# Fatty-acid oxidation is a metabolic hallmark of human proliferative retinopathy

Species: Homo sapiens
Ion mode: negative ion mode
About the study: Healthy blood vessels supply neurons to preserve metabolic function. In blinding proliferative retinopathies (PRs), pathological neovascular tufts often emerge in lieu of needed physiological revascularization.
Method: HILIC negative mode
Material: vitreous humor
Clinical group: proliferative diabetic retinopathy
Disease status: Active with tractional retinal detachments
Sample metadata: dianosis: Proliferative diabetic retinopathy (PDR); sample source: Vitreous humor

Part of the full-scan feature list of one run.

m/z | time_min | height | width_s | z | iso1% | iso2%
402.079 | 2.07 | 2.3e6 | 16 | 1 | 27 | -
95.014 | 2.09 | 5.0e6 | 4 | - | - | -
90.028 | 2.09 | 3.5e6 | 2 | - | - | -
157.037 | 2.10 | 3.4e6 | 6 | 1 | 3 | -
215.033 | 2.12 | 1.8e7 | 25 | 1 | 7 | 34
367.106 | 2.12 | 8.8e6 | 22 | 1 | 14 | -
366.109 | 2.13 | 2.3e6 | 21 | - | - | -
89.024 | 2.13 | 7.4e7 | 2 | - | - | -
87.009 | 2.14 | 5.8e6 | 3 | - | - | -
89.024 | 2.15 | 4.7e7 | 1 | - | - | -
71.014 | 2.16 | 1.5e7 | 2 | - | - | -
153.031 | 2.16 | 5.0e6 | 9 | 1 | 7 | -
108.996 | 2.17 | 2.3e6 | 4 | - | - | -
243.062 | 2.18 | 5.7e7 | 9 | 1 | 10 | -
108.996 | 2.20 | 2.6e6 | 2 | - | - | -
89.024 | 2.22 | 1.2e7 | 2 | - | - | -
108.996 | 2.22 | 2.8e6 | 1 | - | - | -
94.981 | 2.24 | 2.4e6 | 3 | - | - | -
101.024 | 2.25 | 3.2e6 | 4 | - | - | -
108.996 | 2.28 | 3.9e6 | 5 | - | - | -
94.981 | 2.28 | 2.4e6 | 3 | - | - | -
89.024 | 2.29 | 5.1e6 | 2 | - | - | -
108.996 | 2.32 | 4.2e6 | 2 | - | - | -
94.981 | 2.34 | 2.8e6 | 1 | - | - | -
108.996 | 2.37 | 4.3e6 | 7 | - | - | -
94.981 | 2.41 | 3.0e6 | 6 | - | - | -
89.024 | 2.46 | 3.2e6 | 5 | - | - | -
88.040 | 2.46 | 2.3e6 | 2 | - | - | -
146.082 | 2.47 | 5.5e6 | 7 | 1 | 7 | -
108.996 | 2.47 | 4.0e6 | 2 | - | - | -
88.040 | 2.49 | 2.9e6 | 2 | - | - | -
130.087 | 2.50 | 1.2e8 | 8 | 1 | 0 | -
131.091 | 2.50 | 7.8e6 | 8 | 1 | 3 | -
212.089 | 2.50 | 2.9e6 | 8 | 1 | 10 | -
161.046 | 2.50 | 2.3e6 | 6 | - | - | -
310.151 | 2.51 | 5.5e6 | 8 | 1 | 14 | 2
180.060 | 2.52 | 2.2e6 | 12 | 1 | 19 | -
239.077 | 2.53 | 1.2e7 | 11 | 1 | 9 | 2
179.056 | 2.53 | 3.3e7 | 12 | - | - | -
88.040 | 2.54 | 4.2e6 | 1 | 1 | 4 | -
108.996 | 2.54 | 4.1e6 | 6 | - | - | -
88.040 | 2.56 | 4.9e6 | 2 | - | - | -
130.062 | 2.57 | 2.1e6 | 6 | - | - | -
89.024 | 2.61 | 2.5e6 | 1 | - | - | -
172.958 | 2.63 | 1.3e7 | 33 | - | - | -
186.974 | 2.63 | 9.0e6 | 37 | - | - | -
108.996 | 2.63 | 3.9e6 | 3 | - | - | -
94.981 | 2.63 | 3.5e6 | 7 | - | - | -
89.024 | 2.63 | 2.6e6 | 3 | - | - | -
108.996 | 2.65 | 3.7e6 | 5 | - | - | -
154.947 | 2.65 | 3.5e6 | 34 | - | - | -
94.981 | 2.69 | 3.1e6 | 4 | - | - | -
89.024 | 2.73 | 2.5e6 | 4 | - | - | -
116.072 | 2.74 | 9.7e7 | 6 | 1 | 5 | 1
108.996 | 2.74 | 3.1e6 | 2 | - | - | -
94.981 | 2.74 | 2.8e6 | 3 | - | - | -
328.144 | 2.74 | 2.5e6 | 6 | 1 | 12 | -
198.075 | 2.76 | 4.8e6 | 7 | - | - | -
108.996 | 2.77 | 2.9e6 | 2 | - | - | -
353.213 | 2.77 | 1.5e7 | 3 | 1 | 26 | 4
244.065 | 2.77 | 7.1e6 | 4 | 1 | 12 | 1
142.020 | 2.81 | 2.8e6 | 4 | - | - | -
175.043 | 2.82 | 4.2e7 | 51 | 1 | 6 | 4
94.981 | 2.82 | 2.3e6 | 4 | - | - | -
108.996 | 2.82 | 2.7e6 | 3 | - | - | -
114.056 | 2.83 | 4.2e6 | 2 | - | - | -
265.148 | 2.85 | 2.2e6 | 3 | 1 | 14 | 5
248.973 | 2.87 | 1.1e7 | 63 | 1 | 3 | -
102.056 | 2.87 | 2.7e6 | 6 | 1 | 4 | -
116.072 | 2.88 | 3.4e6 | 3 | - | - | -
114.056 | 2.89 | 9.8e6 | 7 | 1 | 6 | -
113.022 | 2.91 | 2.7e6 | 7 | - | - | -
196.059 | 2.92 | 3.4e6 | 7 | 1 | 8 | -
99.006 | 2.94 | 2.1e6 | 2 | - | - | -
207.070 | 2.94 | 1.5e7 | 98 | - | - | -
193.054 | 2.94 | 7.5e6 | 94 | - | - | -
285.101 | 2.96 | 2.5e6 | 74 | - | - | -
148.044 | 2.99 | 4.2e6 | 2 | - | - | -
114.056 | 2.99 | 2.7e6 | 3 | - | - | -
127.001 | 3.00 | 5.2e6 | 8 | - | - | -
148.044 | 3.00 | 4.6e6 | 4 | 1 | 6 | 4
230.047 | 3.00 | 3.1e6 | 5 | - | - | -
141.012 | 3.00 | 2.1e6 | 4 | - | - | -
113.022 | 3.04 | 2.7e6 | 5 | - | - | -
99.006 | 3.04 | 2.1e6 | 3 | - | - | -
141.011 | 3.05 | 2.5e6 | 5 | - | - | -
88.040 | 3.08 | 4.1e6 | 2 | - | - | -
164.072 | 3.09 | 1.8e7 | 5 | 1 | 9 | -
246.075 | 3.09 | 7.6e6 | 5 | 1 | 11 | -
141.011 | 3.09 | 2.8e6 | 4 | 1 | 5 | -
283.264 | 3.12 | 2.6e6 | 6 | 1 | 21 | -
187.007 | 3.14 | 1.3e8 | 4 | 1 | 8 | 4
88.040 | 3.14 | 6.2e6 | 2 | - | - | -
170.044 | 3.15 | 6.5e6 | 7 | 1 | 6 | -
141.012 | 3.15 | 3.1e6 | 8 | - | - | -
88.040 | 3.16 | 6.2e6 | 2 | 1 | 4 | -
172.991 | 3.18 | 1.4e7 | 4 | 1 | 8 | 4
255.233 | 3.18 | 3.6e6 | 6 | 1 | 19 | -
127.001 | 3.23 | 6.7e6 | 20 | - | - | -
141.012 | 3.23 | 3.8e6 | 8 | - | - | -
99.006 | 3.23 | 2.2e6 | 7 | - | - | -
306.027 | 3.25 | 4.2e6 | 49 | - | - | -
129.056 | 3.27 | 2.3e6 | 2 | - | - | -
141.012 | 3.28 | 3.8e6 | 7 | - | - | -
141.023 | 3.28 | 3.7e6 | 55 | - | - | -
224.023 | 3.28 | 2.8e6 | 52 | - | - | -
129.056 | 3.30 | 5.2e6 | 4 | 1 | 8 | -
211.059 | 3.30 | 2.3e6 | 5 | - | - | -
263.012 | 3.32 | 2.5e6 | 59 | - | - | -
470.033 | 3.32 | 2.3e6 | 41 | - | - | -
141.024 | 3.32 | 2.9e6 | 1 | - | - | -
99.006 | 3.34 | 2.1e6 | 4 | - | - | -
143.021 | 3.35 | 4.2e6 | 43 | - | - | -
633.038 | 3.35 | 4.6e6 | 35 | - | - | -
129.056 | 3.35 | 3.9e6 | 4 | - | - | -
141.011 | 3.36 | 3.4e6 | 6 | - | - | -
305.023 | 3.38 | 4.6e7 | 49 | - | - | -
223.020 | 3.38 | 4.1e7 | 52 | - | - | -
387.026 | 3.38 | 3.2e7 | 46 | 1 | 12 | -
469.030 | 3.38 | 1.6e7 | 41 | - | - | -
345.016 | 3.38 | 4.1e6 | 55 | - | - | -
427.019 | 3.38 | 2.7e6 | 52 | - | - | -
141.017 | 3.38 | 4.6e8 | 58 | 1 | 4 | -
551.032 | 3.40 | 8.7e6 | 35 | - | - | -
141.011 | 3.41 | 4.0e6 | 4 | - | - | -
145.062 | 3.43 | 2.2e6 | 1 | - | - | -
141.011 | 3.45 | 3.1e6 | 7 | - | - | -
230.013 | 3.49 | 3.6e7 | 8 | 1 | 8 | 4
118.051 | 3.49 | 2.3e6 | 2 | - | - | -
115.040 | 3.51 | 2.8e6 | 3 | - | - | -
145.062 | 3.53 | 4.0e7 | 6 | 1 | 6 | -
227.065 | 3.53 | 2.2e7 | 6 | 1 | 7 | 1
309.068 | 3.53 | 4.7e6 | 6 | 1 | 9 | -
391.071 | 3.53 | 3.3e6 | 6 | - | - | -
127.051 | 3.53 | 2.9e6 | 5 | - | - | -
115.040 | 3.54 | 3.1e6 | 2 | 1 | 8 | -
473.074 | 3.54 | 2.3e6 | 6 | 1 | 17 | 5
118.051 | 3.54 | 5.4e6 | 6 | 1 | 5 | -
200.054 | 3.54 | 3.8e6 | 6 | 1 | 8 | -
199.059 | 3.56 | 2.7e6 | 11 | - | - | -
117.056 | 3.57 | 7.1e6 | 5 | - | - | -
141.012 | 3.59 | 3.2e6 | 11 | - | - | -
117.056 | 3.61 | 6.6e6 | 2 | - | - | -
133.051 | 3.61 | 2.2e6 | 2 | - | - | -
124.007 | 3.61 | 6.7e6 | 5 | 1 | 3 | 5
180.067 | 3.63 | 3.2e6 | 4 | 1 | 12 | -
117.056 | 3.64 | 6.5e6 | 2 | 1 | 7 | -
133.051 | 3.64 | 3.4e6 | 2 | - | - | -
156.028 | 3.64 | 2.7e6 | 5 | - | - | -
127.001 | 3.64 | 6.6e6 | 34 | - | - | -
103.040 | 3.66 | 5.4e6 | 2 | - | - | -
117.056 | 3.67 | 4.5e6 | 3 | - | - | -
141.022 | 3.69 | 3.2e6 | 29 | - | - | -
141.011 | 3.69 | 3.2e6 | 8 | - | - | -
103.040 | 3.72 | 1.3e7 | 3 | - | - | -
159.103 | 3.73 | 1.4e7 | 9 | 1 | 9 | -
133.051 | 3.73 | 4.5e6 | 5 | 1 | 8 | -
99.006 | 3.73 | 2.7e6 | 10 | - | - | -
181.010 | 3.73 | 2.1e6 | 61 | - | - | -
241.106 | 3.73 | 3.6e6 | 9 | 1 | 14 | -
141.011 | 3.73 | 2.9e6 | 9 | - | - | -
133.051 | 3.75 | 4.0e6 | 4 | - | - | -
78.919 | 3.81 | 2.1e6 | 2 | - | - | -
103.040 | 3.81 | 1.8e7 | 6 | - | - | -
103.040 | 3.82 | 2.3e7 | 3 | - | - | -
78.919 | 3.82 | 3.9e6 | 1 | - | - | -
80.917 | 3.82 | 3.9e6 | 2 | - | - | -
141.012 | 3.83 | 2.3e6 | 8 | - | - | -
185.043 | 3.83 | 9.2e6 | 11 | 1 | 8 | -
141.012 | 3.84 | 3.1e6 | 9 | - | - | -
154.062 | 3.85 | 5.0e6 | 5 | 1 | 6 | -
263.104 | 3.85 | 3.7e6 | 4 | 1 | 15 | -
89.024 | 3.85 | 2.4e7 | 1 | - | - | -
78.919 | 3.85 | 6.4e6 | 2 | - | - | -
104.035 | 3.85 | 2.2e6 | 2 | - | - | -
104.035 | 3.88 | 3.8e6 | 1 | - | - | -
80.917 | 3.88 | 8.9e6 | 5 | - | - | -
116.972 | 3.88 | 2.9e6 | 1 | - | - | -
89.024 | 3.89 | 6.6e7 | 2 | - | - | -
186.038 | 3.89 | 3.3e6 | 4 | 1 | 7 | -
78.919 | 3.89 | 8.2e6 | 2 | - | - | -
146.983 | 3.89 | 2.6e6 | 1 | - | - | -
89.024 | 3.91 | 1.0e8 | 1 | - | - | -
118.970 | 3.91 | 3.2e6 | 1 | - | - | -
335.034 | 3.91 | 3.0e6 | 5 | 1 | 15 | -
417.037 | 3.91 | 2.1e6 | 4 | - | - | -
171.028 | 3.92 | 4.2e7 | 7 | 1 | 6 | 1
253.031 | 3.92 | 3.5e6 | 6 | 1 | 10 | -
190.933 | 3.92 | 2.5e6 | 3 | - | - | -
192.931 | 3.92 | 2.3e6 | 3 | - | - | -
89.024 | 3.92 | 1.7e8 | 2 | 1 | 3 | -
92.928 | 3.92 | 3.3e6 | 1 | - | - | -
94.925 | 3.92 | 2.2e6 | 1 | - | - | -
215.054 | 3.92 | 5.2e6 | 3 | 1 | 6 | 2
201.038 | 3.93 | 7.7e7 | 2 | 1 | 6 | 1
541.338 | 3.93 | 2.5e6 | 2 | 1 | 27 | -
118.970 | 3.94 | 4.4e6 | 2 | 1 | 4 | -
301.096 | 3.94 | 3.4e6 | 2 | 1 | 9 | -
78.919 | 3.95 | 5.8e6 | 2 | - | - | -
144.067 | 3.95 | 2.4e6 | 3 | - | - | -
160.062 | 3.96 | 1.6e7 | 2 | 1 | 6 | -
151.007 | 3.96 | 1.3e7 | 2 | 1 | 4 | 5
146.983 | 3.97 | 2.0e7 | 6 | 1 | 3 | 30
118.970 | 3.97 | 4.2e6 | 3 | - | - | -
96.922 | 3.97 | 3.5e6 | 2 | - | - | -
116.035 | 3.97 | 3.3e6 | 6 | 1 | 6 | -
89.024 | 3.97 | 4.5e8 | 2 | - | - | -
218.103 | 3.97 | 1.0e7 | 3 | 1 | 9 | -
178.051 | 3.97 | 5.9e6 | 3 | 1 | 9 | -
133.051 | 3.97 | 2.9e6 | 3 | 1 | 4 | -
187.042 | 3.98 | 1.2e7 | 5 | 1 | 6 | -
92.928 | 3.99 | 4.2e7 | 2 | - | - | -
186.046 | 3.99 | 2.9e6 | 5 | - | - | -
89.024 | 3.99 | 4.6e8 | 2 | 1 | 3 | 1
96.922 | 3.99 | 5.8e6 | 1 | - | - | -
87.009 | 3.99 | 2.2e6 | 5 | - | - | -
268.801 | 3.99 | 4.1e6 | 13 | - | - | -
270.798 | 3.99 | 3.1e6 | 8 | - | - | -
266.804 | 3.99 | 2.8e6 | 13 | - | - | -
144.030 | 4.00 | 3.9e6 | 2 | - | - | -
210.842 | 4.00 | 2.4e6 | 13 | - | - | -
128.035 | 4.01 | 2.3e7 | 2 | - | - | -
221.012 | 4.01 | 1.2e8 | 3 | 1 | 5 | 4
293.033 | 4.01 | 6.6e7 | 2 | 1 | 8 | 3
96.922 | 4.01 | 6.7e6 | 1 | - | - | -
222.012 | 4.01 | 3.6e6 | 3 | - | - | -
313.005 | 4.02 | 2.8e6 | 4 | 1 | 10 | -
189.041 | 4.02 | 2.1e7 | 6 | 1 | 7 | 2
129.019 | 4.02 | 2.2e6 | 6 | 1 | 4 | -
298.990 | 4.03 | 3.3e7 | 3 | 1 | 9 | 6
128.035 | 4.03 | 2.6e7 | 2 | 1 | 5 | 1
126.020 | 4.03 | 7.6e6 | 3 | 1 | 7 | -
144.030 | 4.03 | 6.3e6 | 3 | 1 | 8 | -
150.887 | 4.03 | 5.3e6 | 13 | - | - | -
263.023 | 4.03 | 6.1e6 | 3 | 1 | 7 | 3
146.983 | 4.03 | 4.4e6 | 2 | - | - | -
92.928 | 4.03 | 6.4e7 | 3 | - | - | -
226.969 | 4.04 | 5.5e6 | 4 | - | - | -
152.884 | 4.04 | 5.2e6 | 13 | - | - | -
148.991 | 4.04 | 4.5e6 | 3 | - | - | -
304.946 | 4.04 | 3.9e6 | 4 | - | - | -
146.046 | 4.04 | 2.3e6 | 1 | - | - | -
92.928 | 4.05 | 7.2e7 | 1 | - | - | -
96.922 | 4.05 | 8.5e6 | 2 | - | - | -
89.024 | 4.06 | 6.4e7 | 2 | 1 | 4 | -
92.928 | 4.08 | 7.3e7 | 2 | - | - | -
96.922 | 4.08 | 8.8e6 | 4 | - | - | -
149.046 | 4.08 | 6.9e6 | 7 | 1 | 6 | -
94.925 | 4.09 | 5.0e7 | 3 | - | - | -
118.970 | 4.09 | 2.3e6 | 4 | - | - | -
89.024 | 4.09 | 3.8e7 | 3 | - | - | -
92.928 | 4.10 | 6.6e7 | 2 | - | - | -
172.958 | 4.11 | 5.6e6 | 7 | - | - | -
232.925 | 4.11 | 3.0e6 | 8 | - | - | -
94.925 | 4.12 | 4.5e7 | 4 | - | - | -
89.024 | 4.14 | 3.2e7 | 2 | - | - | -
146.046 | 4.14 | 1.4e7 | 7 | 1 | 5 | -
249.038 | 4.14 | 6.3e6 | 14 | - | - | -
215.033 | 4.15 | 2.9e6 | 15 | - | - | -
208.935 | 4.15 | 2.0e7 | 8 | 1 | 0 | 40
247.041 | 4.15 | 1.8e7 | 14 | - | - | -
209.934 | 4.15 | 2.0e6 | 7 | - | - | -
119.035 | 4.17 | 1.3e7 | 5 | 1 | 4 | 1
286.912 | 4.17 | 2.4e6 | 7 | - | - | -
209.067 | 4.18 | 4.8e6 | 3 | 1 | 7 | -
267.110 | 4.18 | 2.4e6 | 4 | 1 | 10 | -
179.056 | 4.18 | 9.2e6 | 3 | 1 | 6 | 1
160.062 | 4.18 | 2.1e6 | 3 | 1 | 8 | -
173.057 | 4.19 | 3.6e6 | 2 | - | - | -
129.019 | 4.19 | 5.9e6 | 3 | 1 | 5 | -
191.020 | 4.19 | 3.2e6 | 3 | - | - | -
116.973 | 4.20 | 1.5e7 | 7 | 1 | 2 | 35
286.912 | 4.20 | 2.5e6 | 1 | - | - | -
232.925 | 4.20 | 2.4e6 | 1 | - | - | -
246.008 | 4.21 | 1.1e7 | 3 | 1 | 8 | 5
172.958 | 4.21 | 5.8e6 | 1 | - | - | -
186.974 | 4.21 | 3.1e6 | 1 | - | - | -
261.057 | 4.21 | 2.5e6 | 17 | - | - | -
129.019 | 4.23 | 2.3e6 | 3 | - | - | -
92.928 | 4.23 | 2.8e6 | 2 | - | - | -
113.022 | 4.24 | 2.2e6 | 4 | - | - | -
305.023 | 4.25 | 1.1e7 | 17 | - | - | -
387.026 | 4.25 | 5.3e6 | 13 | 1 | 12 | 3
141.017 | 4.26 | 2.3e8 | 34 | - | - | -
223.020 | 4.26 | 1.4e7 | 21 | - | - | -
142.020 | 4.28 | 1.0e7 | 27 | - | - | -
99.006 | 4.28 | 2.6e6 | 2 | 1 | 2 | -
113.022 | 4.28 | 2.1e6 | 3 | - | - | -
99.006 | 4.30 | 2.5e6 | 2 | - | - | -
149.046 | 4.30 | 6.7e6 | 5 | 1 | 7 | -
113.022 | 4.31 | 2.1e6 | 3 | - | - | -
132.030 | 4.31 | 2.1e6 | 2 | - | - | -
132.030 | 4.33 | 2.3e6 | 3 | 1 | 5 | -
89.024 | 4.34 | 9.0e6 | 2 | - | - | -
127.001 | 4.35 | 5.3e6 | 24 | - | - | -
135.030 | 4.35 | 3.3e7 | 11 | 1 | 5 | -
119.035 | 4.35 | 2.9e6 | 5 | 1 | 5 | -
105.019 | 4.35 | 2.4e6 | 3 | 1 | 3 | -
89.024 | 4.40 | 7.2e6 | 2 | - | - | -
511.328 | 4.42 | 3.7e6 | 31 | - | - | -
407.281 | 4.42 | 3.2e6 | 31 | - | - | -
89.024 | 4.44 | 7.0e6 | 2 | - | - | -
179.056 | 4.44 | 4.0e6 | 7 | 1 | 6 | -
149.046 | 4.45 | 3.3e6 | 2 | 1 | 6 | -
89.024 | 4.47 | 6.4e6 | 4 | - | - | -
99.006 | 4.50 | 2.1e6 | 6 | - | - | -
227.101 | 4.52 | 2.3e6 | 8 | - | - | -
145.098 | 4.52 | 6.3e6 | 9 | - | - | -
165.040 | 4.56 | 1.3e7 | 7 | 1 | 6 | -
89.024 | 4.58 | 5.9e6 | 3 | 1 | 4 | -
195.051 | 4.59 | 3.9e7 | 7 | 1 | 7 | 2
326.088 | 4.61 | 2.2e7 | 5 | 1 | 16 | 2
348.070 | 4.61 | 5.9e6 | 5 | 1 | 16 | 3
175.043 | 4.62 | 4.8e7 | 31 | 1 | 6 | 4
207.069 | 4.62 | 1.8e7 | 33 | - | - | -
193.054 | 4.62 | 1.1e7 | 32 | - | - | -
89.024 | 4.62 | 6.0e6 | 2 | - | - | -
433.297 | 4.62 | 2.7e6 | 31 | - | - | -
94.981 | 4.62 | 2.3e6 | 2 | - | - | -
176.043 | 4.62 | 2.5e6 | 28 | 1 | 18 | 6
271.085 | 4.62 | 2.1e6 | 26 | - | - | -
285.101 | 4.63 | 3.4e6 | 33 | - | - | -
145.098 | 4.64 | 2.3e6 | 5 | - | - | -
142.020 | 4.73 | 5.7e6 | 3 | - | - | -
94.981 | 4.73 | 2.1e6 | 2 | - | - | -
89.024 | 4.76 | 5.6e6 | 2 | - | - | -
87.009 | 4.76 | 3.0e6 | 2 | - | - | -
154.947 | 4.76 | 2.1e6 | 4 | - | - | -
94.981 | 4.76 | 3.1e6 | 5 | - | - | -
99.006 | 4.78 | 3.0e6 | 7 | - | - | -
96.976 | 4.79 | 5.6e6 | 3 | - | - | -
98.972 | 4.79 | 4.2e6 | 1 | - | - | -
175.025 | 4.80 | 2.2e8 | 13 | 1 | 7 | 1
115.004 | 4.80 | 1.4e7 | 13 | 1 | 5 | -
87.009 | 4.80 | 3.9e6 | 5 | - | - | -
173.009 | 4.81 | 2.3e6 | 4 | 1 | 7 | 7
89.024 | 4.83 | 4.6e6 | 3 | - | - | -
94.981 | 4.83 | 2.4e6 | 3 | - | - | -
99.006 | 4.83 | 2.3e6 | 5 | - | - | -
142.020 | 4.83 | 5.4e6 | 11 | - | - | -
127.001 | 4.84 | 2.4e6 | 3 | - | - | -
127.001 | 4.87 | 2.3e6 | 2 | - | - | -
94.981 | 4.87 | 2.2e6 | 2 | - | - | -
87.009 | 4.88 | 3.4e6 | 3 | 1 | 4 | -
94.981 | 4.91 | 2.3e6 | 1 | - | - | -
89.024 | 4.91 | 4.0e6 | 1 | - | - | -
87.009 | 4.91 | 3.5e6 | 3 | - | - | -
127.001 | 4.94 | 2.4e6 | 2 | - | - | -
142.020 | 4.94 | 4.9e6 | 8 | - | - | -
87.009 | 4.95 | 2.7e6 | 2 | - | - | -
127.001 | 4.97 | 2.1e6 | 6 | - | - | -
193.054 | 4.98 | 1.0e7 | 23 | - | - | -
285.101 | 4.98 | 2.9e6 | 22 | - | - | -
207.069 | 4.99 | 1.7e7 | 24 | 1 | 7 | 1
186.974 | 4.99 | 7.3e6 | 27 | - | - | -
87.009 | 4.99 | 2.3e6 | 3 | - | - | -
94.981 | 5.00 | 3.2e6 | 6 | - | - | -
176.047 | 5.02 | 3.0e6 | 25 | - | - | -
89.024 | 5.03 | 4.9e6 | 6 | - | - | -
175.043 | 5.03 | 4.6e7 | 24 | - | - | -
176.043 | 5.03 | 2.4e6 | 24 | - | - | -
115.004 | 5.04 | 2.4e6 | 3 | - | - | -
193.035 | 5.05 | 1.1e7 | 6 | 1 | 7 | 1
87.009 | 5.05 | 2.8e6 | 3 | - | - | -
96.976 | 5.05 | 2.5e6 | 4 | - | - | -
142.020 | 5.06 | 4.1e6 | 4 | - | - | -
89.024 | 5.08 | 5.1e6 | 3 | - | - | -
94.981 | 5.09 | 3.2e6 | 3 | - | - | -
89.024 | 5.09 | 5.2e6 | 2 | - | - | -
195.051 | 5.11 | 3.3e6 | 27 | - | - | -
99.006 | 5.15 | 2.1e6 | 13 | - | - | -
173.009 | 5.16 | 4.8e6 | 52 | - | - | -
89.024 | 5.16 | 4.7e6 | 6 | - | - | -
87.009 | 5.16 | 3.1e6 | 7 | - | - | -
142.021 | 5.17 | 2.9e6 | 1 | - | - | -
98.972 | 5.18 | 4.0e6 | 4 | - | - | -
174.954 | 5.19 | 6.3e6 | 17 | - | - | -
98.972 | 5.21 | 4.8e6 | 3 | - | - | -
176.949 | 5.21 | 2.3e6 | 10 | - | - | -
96.976 | 5.23 | 6.7e6 | 16 | - | - | -
87.009 | 5.23 | 2.7e6 | 3 | - | - | -
167.021 | 5.27 | 7.2e7 | 8 | 1 | 5 | -
197.032 | 5.28 | 2.5e6 | 7 | 1 | 5 | -
142.020 | 5.30 | 2.9e6 | 9 | - | - | -
89.024 | 5.30 | 3.9e6 | 2 | - | - | -
89.024 | 5.34 | 3.9e6 | 4 | - | - | -
142.020 | 5.37 | 2.6e6 | 9 | 1 | 2 | -
89.024 | 5.39 | 3.5e6 | 2 | - | - | -
89.024 | 5.43 | 3.8e6 | 2 | - | - | -
96.976 | 5.49 | 2.0e6 | 2 | - | - | -
142.020 | 5.53 | 2.4e6 | 4 | - | - | -
175.043 | 5.53 | 2.5e7 | 13 | - | - | -
89.024 | 5.53 | 3.7e6 | 2 | - | - | -
87.009 | 5.53 | 3.5e6 | 26 | - | - | -
142.020 | 5.57 | 2.2e6 | 4 | - | - | -
89.024 | 5.60 | 3.2e6 | 3 | - | - | -
89.024 | 5.66 | 3.2e6 | 8 | - | - | -
89.024 | 5.78 | 2.7e6 | 1 | - | - | -
156.991 | 5.81 | 2.5e6 | 86 | - | - | -
94.981 | 5.81 | 5.2e6 | 49 | - | - | -
